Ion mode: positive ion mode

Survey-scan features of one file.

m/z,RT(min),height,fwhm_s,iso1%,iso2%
112.022,15.13,6.0e1,10,-,-
101.015,15.13,4.5e1,45,-,-
184.993,15.13,4.2e1,26,-,-
117.967,15.19,6.9e1,27,-,-
139.997,15.19,2.8e1,14,-,-
182.970,15.20,5.7e1,42,-,-
101.512,15.24,5.1e1,29,-,-
526.456,15.24,2.7e1,15,-,-
138.987,15.25,7.2e1,27,-,-
113.972,15.25,3.6e1,23,-,-
338.359,15.27,2.8e1,10,-,-
100.017,15.29,6.1e1,40,-,-
133.982,15.29,4.4e1,27,-,-
141.003,15.30,4.2e1,12,-,-
115.971,15.34,1.4e2,30,-,-
245.891,15.34,4.2e1,53,-,-
145.964,15.34,4.2e1,17,-,-
371.114,15.36,2.8e1,8,-,-
111.024,15.37,1.4e2,8,-,-
112.021,15.37,5.3e1,15,-,-
184.995,15.37,3.2e1,28,-,-
145.961,15.39,3.5e1,24,-,-
243.896,15.44,8.0e1,67,-,-
570.482,15.44,3.0e1,28,-,-
182.973,15.46,5.1e1,6,-,-
140.994,15.46,3.4e1,8,-,-
149.941,15.46,3.2e1,35,-,-
138.985,15.51,4.7e1,23,-,-
271.284,15.53,7.4e2,5,22,-
256.274,15.53,5.9e1,6,16,-
274.287,15.53,2.7e1,4,-,-
715.228,15.59,2.4e1,46,-,-
658.544,15.64,2.5e1,12,-,-
484.423,15.66,4.9e1,11,-,-
243.894,15.70,5.8e1,21,-,-
536.188,15.71,2.9e1,36,-,-
614.513,15.71,2.5e1,34,-,-
338.357,15.73,3.0e2,11,26,-
384.364,15.73,2.1e2,9,26,-
526.451,15.73,2.6e1,40,-,-
